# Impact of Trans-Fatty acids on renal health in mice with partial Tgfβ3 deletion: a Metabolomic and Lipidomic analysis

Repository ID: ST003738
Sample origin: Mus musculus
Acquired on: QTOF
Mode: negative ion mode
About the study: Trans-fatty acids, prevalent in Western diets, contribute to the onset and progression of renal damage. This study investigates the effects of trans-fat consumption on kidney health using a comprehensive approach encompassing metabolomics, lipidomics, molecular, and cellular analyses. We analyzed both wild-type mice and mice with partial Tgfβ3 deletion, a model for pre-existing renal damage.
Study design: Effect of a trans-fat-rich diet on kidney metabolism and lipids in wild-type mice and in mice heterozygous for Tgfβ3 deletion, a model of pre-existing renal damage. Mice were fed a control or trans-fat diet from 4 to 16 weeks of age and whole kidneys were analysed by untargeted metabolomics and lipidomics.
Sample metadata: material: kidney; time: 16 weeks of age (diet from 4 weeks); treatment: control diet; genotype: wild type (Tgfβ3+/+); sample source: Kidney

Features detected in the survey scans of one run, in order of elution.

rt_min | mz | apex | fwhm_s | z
3.93 | 415.211 | 2.1e3 | 9 | 1
3.93 | 425.163 | 1.6e3 | 11 | -
3.94 | 401.975 | 1.0e3 | 184 | -
3.98 | 256.934 | 1.2e3 | 63 | -
3.98 | 164.931 | 1.0e3 | 7 | -
3.99 | 386.986 | 9.2e2 | 19 | -
4.03 | 119.010 | 1.2e3 | 10 | -
4.03 | 713.285 | 9.5e2 | 18 | -
4.04 | 636.349 | 1.9e3 | 20 | -
4.06 | 624.223 | 1.3e3 | 26 | -
4.06 | 292.985 | 1.1e3 | 12 | -
4.08 | 546.282 | 2.1e3 | 23 | -
4.08 | 241.058 | 1.0e3 | 16 | -
4.16 | 623.218 | 1.5e3 | 29 | -
4.19 | 327.956 | 8.8e2 | 13 | -
4.21 | 210.950 | 2.4e3 | 450 | -
4.23 | 381.987 | 2.1e3 | 507 | -
4.24 | 409.272 | 1.4e3 | 23 | -
4.26 | 221.975 | 9.5e2 | 13 | -
4.28 | 352.859 | 1.9e3 | 105 | -
4.28 | 176.954 | 9.2e2 | 12 | -
4.29 | 255.944 | 8.8e2 | 18 | -
4.31 | 430.047 | 1.1e3 | 375 | -
4.34 | 473.283 | 1.9e3 | 30 | 1
4.36 | 299.259 | 1.0e3 | 14 | -
4.39 | 365.210 | 2.1e3 | 10 | -
4.39 | 357.172 | 1.8e3 | 10 | -
4.39 | 385.191 | 1.7e3 | 13 | -
4.39 | 460.212 | 1.2e3 | 14 | -
4.39 | 437.232 | 1.2e3 | 10 | -
4.39 | 152.995 | 1.1e3 | 32 | -
4.39 | 455.206 | 9.7e2 | 9 | -
4.39 | 313.179 | 9.7e2 | 16 | -
4.39 | 668.236 | 9.3e2 | 10 | -
4.39 | 520.199 | 9.1e2 | 11 | -
4.41 | 389.213 | 3.0e3 | 11 | 1
4.41 | 594.216 | 2.5e3 | 12 | 1
4.41 | 391.135 | 1.5e3 | 9 | -
4.41 | 442.166 | 1.4e3 | 9 | 1
4.41 | 481.206 | 1.2e3 | 12 | -
4.41 | 463.232 | 1.1e3 | 12 | -
4.41 | 418.165 | 1.1e3 | 9 | -
4.41 | 422.154 | 9.4e2 | 9 | -
4.41 | 491.247 | 8.9e2 | 12 | -
4.41 | 510.161 | 8.8e2 | 13 | -
4.43 | 403.228 | 2.0e3 | 10 | -
4.43 | 323.220 | 1.7e3 | 12 | -
4.43 | 436.133 | 1.2e3 | 11 | -
4.43 | 563.088 | 1.0e3 | 10 | -
4.43 | 356.166 | 8.9e2 | 10 | -
4.44 | 195.913 | 9.0e2 | 28 | -
4.46 | 492.186 | 8.9e2 | 14 | -
4.51 | 61.989 | 1.1e3 | 168 | -
4.53 | 311.962 | 9.9e2 | 85 | -
4.58 | 433.969 | 9.6e2 | 9 | -
4.59 | 173.871 | 1.5e3 | 698 | -
4.61 | 176.952 | 9.7e2 | 13 | -
4.63 | 255.942 | 1.0e3 | 18 | -
4.66 | 119.010 | 9.9e2 | 26 | -
4.68 | 329.249 | 2.6e3 | 10 | -
4.71 | 502.224 | 3.3e3 | 10 | -
4.78 | 188.948 | 8.8e2 | 13 | -
4.79 | 459.005 | 3.1e3 | 511 | -
4.79 | 130.888 | 9.1e2 | 247 | -
4.81 | 149.908 | 2.0e3 | 93 | -
4.81 | 352.857 | 1.7e3 | 7 | -
4.86 | 239.905 | 1.8e3 | 392 | -
4.86 | 652.103 | 1.0e3 | 204 | -
4.88 | 68.996 | 8.8e2 | 133 | -
4.89 | 349.238 | 1.3e3 | 12 | -
4.89 | 230.956 | 9.7e2 | 118 | -
4.91 | 427.179 | 2.3e3 | 11 | 1
4.91 | 620.232 | 1.0e3 | 12 | 1
4.91 | 411.207 | 9.9e2 | 13 | -
4.91 | 582.378 | 8.8e2 | 17 | -
4.93 | 417.225 | 2.8e3 | 12 | 1
4.93 | 458.198 | 2.3e3 | 11 | 1
4.93 | 472.177 | 2.0e3 | 10 | 1
4.94 | 443.223 | 1.8e3 | 13 | -
4.94 | 415.228 | 1.6e3 | 13 | -
4.94 | 391.221 | 8.8e2 | 9 | -
4.99 | 482.166 | 2.0e3 | 10 | 1
4.99 | 500.228 | 1.4e3 | 9 | -
5.01 | 447.271 | 2.6e3 | 8 | 1
5.01 | 570.211 | 2.4e3 | 10 | 1
5.01 | 429.193 | 1.1e3 | 14 | -
5.03 | 248.961 | 1.1e3 | 9 | -
5.03 | 648.153 | 9.7e2 | 9 | -
5.08 | 236.952 | 1.2e3 | 55 | -
5.11 | 201.894 | 1.1e3 | 22 | -
5.11 | 120.938 | 9.1e2 | 43 | -
5.13 | 198.966 | 2.1e3 | 390 | -
5.13 | 164.929 | 1.3e3 | 224 | -
5.13 | 420.844 | 1.1e3 | 107 | -
5.19 | 221.971 | 9.2e2 | 12 | -
5.21 | 255.941 | 1.1e3 | 33 | -
5.28 | 253.999 | 8.9e2 | 41 | -
5.29 | 225.004 | 1.1e3 | 258 | -
5.31 | 219.968 | 1.9e3 | 318 | -
5.31 | 376.950 | 1.0e3 | 81 | -
5.36 | 327.958 | 9.0e2 | 11 | -
5.42 | 236.951 | 1.3e3 | 224 | -
5.42 | 188.949 | 9.6e2 | 47 | -
5.44 | 285.927 | 1.0e3 | 57 | -
5.46 | 119.010 | 9.3e2 | 14 | -
5.49 | 293.987 | 2.3e3 | 513 | -
5.49 | 352.859 | 2.0e3 | 72 | -
5.51 | 198.892 | 8.8e2 | 117 | -
5.52 | 256.953 | 1.6e3 | 254 | -
5.52 | 295.993 | 1.6e3 | 316 | -
5.52 | 327.034 | 9.9e2 | 96 | -
5.54 | 550.282 | 1.0e3 | 11 | -
5.56 | 533.292 | 3.0e3 | 11 | 1
5.61 | 430.006 | 2.4e3 | 506 | -
5.62 | 152.899 | 1.1e3 | 103 | -
5.66 | 202.929 | 1.0e3 | 179 | -
5.67 | 119.010 | 9.7e2 | 20 | -
5.77 | 285.039 | 8.8e2 | 119 | -
5.79 | 296.992 | 9.7e2 | 37 | -
5.81 | 138.945 | 1.2e3 | 18 | -
5.82 | 255.943 | 1.2e3 | 81 | -
5.91 | 270.971 | 3.1e3 | 587 | -
5.92 | 150.915 | 1.2e3 | 57 | -
5.94 | 182.897 | 1.1e3 | 27 | -
5.94 | 145.897 | 9.6e2 | 87 | -
5.97 | 429.048 | 3.0e3 | 260 | -
5.99 | 281.968 | 1.1e3 | 19 | -
5.99 | 283.008 | 1.0e3 | 246 | -
6.01 | 221.973 | 9.7e2 | 6 | -
6.01 | 182.955 | 9.4e2 | 15 | -
6.04 | 236.953 | 1.2e3 | 14 | -
6.06 | 119.010 | 1.2e3 | 27 | -
6.06 | 281.965 | 9.8e2 | 27 | -
6.07 | 352.859 | 2.2e3 | 110 | -
6.11 | 262.859 | 1.5e3 | 258 | -
6.11 | 248.963 | 1.3e3 | 143 | -
6.12 | 104.929 | 9.1e2 | 31 | -
6.12 | 194.922 | 9.1e2 | 9 | -
6.14 | 176.952 | 1.2e3 | 18 | -
6.16 | 117.931 | 1.1e3 | 209 | -
6.21 | 479.321 | 1.5e3 | 11 | 1
6.24 | 114.949 | 9.7e2 | 124 | -
6.26 | 622.248 | 1.8e3 | 12 | -
6.26 | 470.198 | 1.4e3 | 10 | -
6.26 | 419.166 | 1.0e3 | 12 | -
6.26 | 464.163 | 9.3e2 | 12 | -
6.27 | 474.193 | 3.1e3 | 13 | 1
6.27 | 417.244 | 1.9e3 | 12 | -
6.27 | 351.251 | 1.7e3 | 11 | 1
6.27 | 509.237 | 1.1e3 | 12 | -
6.27 | 488.244 | 9.6e2 | 11 | -
6.29 | 431.259 | 1.3e3 | 12 | -
6.29 | 393.240 | 9.4e2 | 13 | -
6.29 | 385.201 | 9.1e2 | 16 | -
6.31 | 413.222 | 1.7e3 | 13 | -
6.31 | 623.249 | 1.1e3 | 12 | -
6.31 | 461.217 | 9.8e2 | 13 | -
6.47 | 118.941 | 1.0e3 | 190 | -
6.47 | 292.981 | 9.0e2 | 31 | -
6.52 | 225.005 | 1.2e3 | 174 | -
6.56 | 144.923 | 8.8e2 | 17 | -
6.57 | 292.986 | 9.5e2 | 7 | -
6.59 | 194.990 | 8.9e2 | 34 | -
6.61 | 340.985 | 1.2e3 | 242 | -
6.61 | 327.960 | 1.0e3 | 33 | -
6.62 | 420.845 | 1.1e3 | 27 | -
6.64 | 651.104 | 1.5e3 | 363 | -
6.64 | 281.968 | 1.2e3 | 122 | -
6.66 | 119.010 | 9.1e2 | 17 | -
6.69 | 221.968 | 9.0e2 | 10 | -
6.71 | 176.951 | 1.0e3 | 29 | -
6.72 | 503.067 | 1.7e3 | 483 | -
6.74 | 175.961 | 9.1e2 | 59 | -
6.79 | 670.029 | 1.7e3 | 354 | -
6.82 | 256.953 | 1.5e3 | 184 | -
6.82 | 158.940 | 9.4e2 | 215 | -
6.84 | 226.967 | 1.1e3 | 79 | -
6.84 | 176.949 | 1.0e3 | 6 | -
6.86 | 177.956 | 9.3e2 | 14 | -
6.87 | 672.027 | 1.1e3 | 316 | -
6.89 | 756.076 | 1.6e3 | 551 | -
6.91 | 671.030 | 1.0e3 | 256 | -
6.92 | 699.123 | 1.1e3 | 194 | -
6.92 | 327.962 | 9.0e2 | 9 | -
6.96 | 253.920 | 2.0e3 | 368 | -
6.96 | 176.953 | 9.0e2 | 14 | -
7.02 | 431.045 | 9.6e2 | 73 | -
7.02 | 437.815 | 9.4e2 | 494 | -
7.09 | 281.964 | 1.2e3 | 16 | -
7.09 | 283.009 | 1.0e3 | 127 | -
7.14 | 152.899 | 8.9e2 | 46 | -
7.16 | 221.975 | 9.8e2 | 16 | -
7.24 | 255.233 | 9.5e2 | 12 | -
7.24 | 144.943 | 8.9e2 | 71 | -
7.26 | 142.897 | 9.6e2 | 75 | -
7.31 | 386.983 | 1.1e3 | 133 | -
7.36 | 221.948 | 2.2e3 | 209 | -
7.36 | 363.928 | 1.1e3 | 146 | -
7.42 | 57.952 | 1.0e3 | 33 | -
7.46 | 369.012 | 9.2e2 | 214 | -
